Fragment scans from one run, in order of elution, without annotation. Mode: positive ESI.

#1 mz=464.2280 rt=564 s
Product m/z | 361.0220 | 119.0770 | 150.9820 | 149.0040 | 431.0331 | 132.9631 | 135.0331 | 167.0331 | 343.0530 | 102.0640 | 123.1151 | 170.9541 | 184.0560 | 335.3390
Intensity | 100 | 98 | 45 | 37 | 35 | 27 | 26 | 23 | 23 | 22 | 19 | 18 | 16 | 16

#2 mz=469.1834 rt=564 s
Product m/z | 102.0720 | 452.2820 | 184.1500 | 451.1431 | 123.0820 | 369.0970 | 423.2360 | 167.9420 | 328.9630 | 202.1120 | 422.1360 | 80.9580 | 302.3190 | 142.1441
Intensity | 100 | 45 | 27 | 27 | 26 | 20 | 16 | 11 | 11 | 8 | 8 | 7 | 7 | 6

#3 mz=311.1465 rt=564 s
Product m/z | 239.0421 | 221.0511 | 225.0661 | 73.0660 | 91.0611 | 135.0441 | 227.0180 | 56.9600 | 230.9960 | 174.9680 | 83.0161 | 146.9580 | 123.0471 | 165.1010
Intensity | 100 | 73 | 47 | 21 | 18 | 8 | 8 | 7 | 7 | 6 | 5 | 5 | 5 | 5

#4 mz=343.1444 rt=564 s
Product m/z | 202.1080 | 219.9411 | 80.9610 | 123.1370 | 163.0660 | 143.0651 | 91.0070 | 256.8820 | 145.0621 | 105.0930 | 73.0140 | 102.0430 | 216.1180 | 203.0580
Intensity | 100 | 99 | 69 | 63 | 45 | 44 | 37 | 26 | 25 | 24 | 23 | 23 | 22 | 17

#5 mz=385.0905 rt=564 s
Product m/z | 225.0150 | 239.0540 | 202.1160 | 221.0660 | 123.0841 | 299.0880 | 149.1160 | 99.0730 | 184.0681 | 335.1151 | 227.0480 | 167.0480 | 295.1711 | 81.0520
Intensity | 100 | 43 | 41 | 38 | 34 | 23 | 21 | 21 | 19 | 19 | 17 | 15 | 15 | 14

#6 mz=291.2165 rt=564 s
Product m/z | 81.0380 | 56.9450 | 169.1260 | 121.0281 | 168.0491 | 104.9970 | 122.9500 | 231.0390 | 233.0000 | 174.9890 | 84.0560 | 150.0391 | 197.2040 | 273.1950
Intensity | 100 | 91 | 91 | 84 | 64 | 56 | 47 | 43 | 40 | 36 | 36 | 35 | 32 | 27

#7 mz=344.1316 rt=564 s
Product m/z | 203.0101 | 144.0500 | 123.1111 | 327.1721 | 86.0470 | 216.0911 | 80.9290 | 87.0790 | 143.0010 | 133.0201 | 89.0091 | 202.0420 | 159.0401 | 302.2140
Intensity | 100 | 31 | 14 | 11 | 11 | 8 | 8 | 7 | 6 | 6 | 6 | 6 | 5 | 5

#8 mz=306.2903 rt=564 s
Product m/z | 163.9780 | 165.0081 | 98.9741 | 123.0640 | 102.0620 | 125.0490 | 84.0921 | 288.0680 | 183.9560 | 188.9180 | 113.0871 | 145.0610 | 143.1201 | 245.0591
Intensity | 100 | 100 | 82 | 16 | 13 | 13 | 13 | 12 | 12 | 12 | 10 | 10 | 9 | 9

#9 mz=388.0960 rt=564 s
Product m/z | 129.1490 | 184.0961 | 164.0591 | 144.0020 | 111.0410 | 123.0830 | 247.1440 | 147.0610 | 354.9950 | 101.1270 | 226.0471 | 89.0320 | 267.9541 | 227.0001
Intensity | 100 | 82 | 77 | 74 | 73 | 56 | 49 | 47 | 43 | 33 | 31 | 27 | 26 | 24

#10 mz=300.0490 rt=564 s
Product m/z | 86.0760 | 123.0790 | 102.1080 | 216.0750 | 202.0901 | 143.0510 | 81.0310 | 112.1070 | 282.1251 | 115.0920 | 176.1091 | 159.0360 | 168.1130
Intensity | 100 | 39 | 12 | 11 | 11 | 10 | 9 | 7 | 7 | 6 | 6 | 6 | 6

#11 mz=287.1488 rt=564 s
Product m/z | 98.9790 | 83.0130 | 69.0100 | 80.9920 | 85.0800 | 189.1200 | 160.9430 | 143.0050 | 111.0460 | 227.0350 | 62.9420 | 73.0340 | 166.8990 | 201.0541
Intensity | 100 | 56 | 39 | 39 | 34 | 32 | 31 | 31 | 31 | 28 | 24 | 22 | 21 | 21

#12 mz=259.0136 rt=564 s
Product m/z | 80.9300 | 82.9560 | 158.9301 | 214.8550 | 101.1090 | 111.0670 | 213.0390 | 129.0380 | 215.1900 | 54.9500 | 199.1010 | 140.9790 | 102.0160 | 95.0300
Intensity | 100 | 77 | 34 | 21 | 19 | 18 | 17 | 16 | 16 | 14 | 13 | 13 | 13 | 13

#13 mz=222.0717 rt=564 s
Product m/z | 220.1640 | 142.0621 | 95.1180 | 202.0320 | 96.0050 | 88.0411 | 105.1041 | 135.9320 | 118.9080 | 136.9521 | 132.9610 | 106.0101 | 204.2481 | 54.9051
Intensity | 100 | 44 | 42 | 42 | 30 | 18 | 15 | 12 | 9 | 9 | 8 | 8 | 7 | 7

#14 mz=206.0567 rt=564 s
Product m/z | 164.9821 | 163.9411 | 100.0171 | 54.9970
Intensity | 100 | 38 | 12 | 7

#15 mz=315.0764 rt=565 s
Product m/z | 102.1001 | 80.9540 | 123.0950 | 91.0641 | 203.0371 | 139.0891 | 193.1210 | 149.0740 | 202.0480 | 133.0370 | 241.9720 | 57.0241 | 54.9440 | 121.0770
Intensity | 100 | 94 | 65 | 60 | 59 | 52 | 51 | 39 | 39 | 35 | 32 | 31 | 30 | 30

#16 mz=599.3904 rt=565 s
Product m/z | 184.1671 | 216.1190 | 298.1700 | 385.2791 | 102.1051 | 499.3430 | 302.1210 | 123.1330 | 467.3841 | 83.9950 | 166.0920 | 202.0660 | 242.1801 | 285.2170
Intensity | 100 | 93 | 90 | 52 | 43 | 34 | 20 | 19 | 13 | 10 | 9 | 9 | 7 | 7

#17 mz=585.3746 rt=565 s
Product m/z | 216.1230 | 284.1660 | 371.2281 | 202.0100 | 184.1820 | 385.2390 | 102.0780 | 485.2560 | 166.0800 | 324.2750 | 302.3570 | 246.0391 | 84.0750 | 298.1000
Intensity | 100 | 89 | 81 | 57 | 53 | 52 | 50 | 41 | 18 | 13 | 11 | 9 | 9 | 8

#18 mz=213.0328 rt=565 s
Product m/z | 131.0511 | 146.9760 | 69.0930 | 149.1470 | 56.9460 | 54.9040 | 96.9950 | 83.0570 | 99.0490 | 133.1320 | 111.1210 | 195.1010 | 157.0610 | 150.9321
Intensity | 100 | 40 | 29 | 19 | 16 | 15 | 15 | 14 | 14 | 13 | 11 | 11 | 11 | 10

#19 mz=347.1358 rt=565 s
Product m/z | 102.0510 | 247.1070 | 224.0900 | 80.9970 | 246.1310 | 103.0960 | 145.0180 | 289.0710 | 123.0981 | 202.0970 | 203.0910 | 291.0700 | 206.1190 | 329.0190
Intensity | 100 | 54 | 51 | 42 | 40 | 38 | 28 | 28 | 25 | 24 | 19 | 14 | 14 | 14

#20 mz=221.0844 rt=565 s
Product m/z | 149.0070 | 72.9501 | 91.0260 | 205.0780 | 93.0861 | 177.1390 | 75.0471 | 208.9901 | 120.9570 | 95.0691 | 56.9140 | 107.1080 | 44.9230 | 163.0421
Intensity | 100 | 21 | 19 | 15 | 11 | 11 | 8 | 7 | 6 | 5 | 5 | 4 | 4 | 4

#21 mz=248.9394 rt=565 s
Product m/z | 161.0500 | 193.2030 | 191.0720 | 80.9790 | 56.9680 | 118.0630 | 189.1270 | 203.1740 | 174.9941 | 221.1060 | 133.0850 | 58.9421 | 135.1210 | 147.0710
Intensity | 100 | 77 | 56 | 48 | 42 | 39 | 36 | 34 | 32 | 30 | 24 | 20 | 19 | 19

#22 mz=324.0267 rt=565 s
Product m/z | 163.9790 | 202.1140 | 144.9550 | 80.9030 | 101.0790 | 102.1100 | 123.1650 | 288.2771 | 84.0840 | 115.0011 | 96.9101 | 58.9110 | 112.9750 | 82.9790
Intensity | 100 | 52 | 40 | 40 | 31 | 19 | 18 | 18 | 14 | 13 | 12 | 12 | 11 | 11

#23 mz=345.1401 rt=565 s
Product m/z | 102.0640 | 246.1250 | 123.0321 | 206.0920 | 144.9570 | 189.0320 | 81.0480 | 202.0510 | 61.9800 | 128.0890 | 84.0970 | 184.1190 | 188.1790 | 223.0650
Intensity | 100 | 68 | 28 | 16 | 16 | 7 | 7 | 6 | 6 | 6 | 6 | 5 | 4 | 4

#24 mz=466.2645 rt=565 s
Product m/z | 123.1120 | 142.9830 | 202.0700 | 250.1951 | 81.0730 | 362.9420 | 431.1771 | 111.0220 | 102.1001 | 264.7350 | 97.0880 | 315.0370 | 285.0530 | 83.0741
Intensity | 100 | 73 | 71 | 41 | 38 | 37 | 32 | 31 | 31 | 26 | 24 | 22 | 21 | 21

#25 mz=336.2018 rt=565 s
Product m/z | 123.1040 | 102.1320 | 121.0591 | 202.0800 | 184.1781 | 81.0140 | 101.1050 | 242.0420 | 115.0670 | 143.0881 | 97.1250 | 122.0380 | 99.0921 | 57.9100
Intensity | 100 | 64 | 55 | 54 | 49 | 49 | 45 | 44 | 42 | 42 | 42 | 40 | 40 | 34

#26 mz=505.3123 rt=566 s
Product m/z | 102.1130 | 467.2520 | 123.1340 | 86.0570 | 405.1230 | 184.1400 | 202.0660 | 405.4320 | 301.0211 | 469.2670 | 216.2231 | 341.0881 | 376.3030 | 458.3161
Intensity | 100 | 48 | 39 | 34 | 32 | 28 | 21 | 21 | 18 | 17 | 17 | 15 | 14 | 13

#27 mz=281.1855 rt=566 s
Product m/z | 267.0170 | 91.0720 | 165.0380 | 116.9901 | 175.0190 | 80.9220 | 263.0810 | 163.9600 | 73.0610 | 56.9440 | 109.0540 | 151.0041 | 145.0330 | 224.9980
Intensity | 100 | 81 | 75 | 67 | 67 | 58 | 57 | 57 | 55 | 50 | 45 | 44 | 41 | 39

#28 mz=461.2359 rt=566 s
Product m/z | 246.1330 | 216.1571 | 247.1980 | 217.0791 | 123.0820 | 133.0430 | 361.0560 | 227.0220 | 224.9910 | 360.1870 | 148.9550 | 102.1031 | 159.0060 | 223.0901
Intensity | 100 | 88 | 76 | 68 | 44 | 42 | 41 | 32 | 31 | 30 | 30 | 26 | 26 | 24

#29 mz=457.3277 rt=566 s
Product m/z | 102.0561 | 123.1090 | 202.0810 | 184.0650 | 246.0551 | 357.1730 | 285.3140 | 284.0690 | 133.0420 | 277.2200 | 407.3651 | 124.0161 | 140.0760 | 234.0840
Intensity | 100 | 65 | 37 | 32 | 31 | 29 | 28 | 25 | 22 | 21 | 20 | 19 | 18 | 18

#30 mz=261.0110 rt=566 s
Product m/z | 80.9301 | 134.8960 | 82.9630 | 243.1000 | 202.9430 | 149.0720 | 218.8860 | 200.9850 | 160.0600 | 159.0480 | 186.9920 | 56.9800
Intensity | 100 | 17 | 16 | 14 | 14 | 9 | 8 | 7 | 7 | 5 | 4 | 4

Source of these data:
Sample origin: Homo sapiens
Instrument: Orbitrap Eclipse
Preparation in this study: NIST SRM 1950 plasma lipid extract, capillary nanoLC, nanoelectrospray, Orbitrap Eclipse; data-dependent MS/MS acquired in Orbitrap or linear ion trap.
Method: MS/MS in quadrupole linear ion trap
Material: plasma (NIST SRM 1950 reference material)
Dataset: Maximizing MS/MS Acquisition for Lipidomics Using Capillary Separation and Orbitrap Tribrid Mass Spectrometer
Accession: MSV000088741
